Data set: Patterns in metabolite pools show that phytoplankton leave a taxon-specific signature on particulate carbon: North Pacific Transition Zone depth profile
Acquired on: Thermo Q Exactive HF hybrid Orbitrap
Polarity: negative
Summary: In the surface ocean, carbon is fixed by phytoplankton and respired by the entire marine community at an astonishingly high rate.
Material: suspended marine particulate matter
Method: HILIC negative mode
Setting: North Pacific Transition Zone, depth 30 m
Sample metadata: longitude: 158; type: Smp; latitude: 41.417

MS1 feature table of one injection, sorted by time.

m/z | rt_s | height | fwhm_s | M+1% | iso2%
171.067 | 5 | 5.8e5 | 4 | - | -
157.051 | 5 | 5.6e5 | 4 | - | -
98.024 | 5 | 5.0e5 | 4 | - | -
159.067 | 5 | 4.9e5 | 4 | - | -
137.035 | 5 | 4.4e5 | 4 | - | -
114.019 | 5 | 3.6e5 | 4 | - | -
88.987 | 5 | 3.6e5 | 8 | - | -
99.019 | 5 | 3.5e5 | 4 | - | -
69.008 | 5 | 3.3e5 | 5 | - | -
111.019 | 5 | 3.3e5 | 4 | - | -
96.008 | 5 | 3.2e5 | 4 | - | -
113.035 | 5 | 3.0e5 | 7 | - | -
110.024 | 5 | 2.7e5 | 4 | - | -
100.039 | 5 | 2.4e5 | 34 | - | -
115.003 | 5 | 2.4e5 | 5 | - | -
173.083 | 5 | 2.1e5 | 3 | - | -
87.019 | 5 | 2.0e5 | 4 | - | -
94.029 | 5 | 1.9e5 | 5 | - | -
140.046 | 5 | 1.7e5 | 3 | - | -
112.039 | 5 | 1.7e5 | 4 | - | -
138.030 | 5 | 1.4e5 | 3 | - | -
183.067 | 5 | 1.2e5 | 3 | - | -
126.019 | 5 | 9.7e4 | 3 | - | -
159.030 | 5 | 8.2e4 | 4 | - | -
185.082 | 5 | 7.2e4 | 5 | - | -
142.014 | 5 | 6.2e4 | 4 | - | -
74.024 | 6 | 2.6e5 | 9 | - | -
118.941 | 7 | 3.6e5 | 4 | - | -
159.893 | 7 | 1.8e5 | 7 | - | -
103.003 | 7 | 1.6e5 | 5 | - | -
162.893 | 8 | 2.7e5 | 7 | - | -
158.911 | 8 | 2.4e5 | 16 | - | -
160.911 | 8 | 2.0e5 | 5 | - | -
130.930 | 8 | 1.5e5 | 13 | - | -
206.047 | 9 | 4.6e5 | 53 | - | -
171.066 | 9 | 3.7e5 | 5 | - | -
61.027 | 9 | 3.4e5 | 5 | - | -
131.035 | 9 | 3.2e5 | 7 | - | -
60.957 | 9 | 3.1e5 | 6 | - | -
227.623 | 9 | 2.6e5 | 9 | - | -
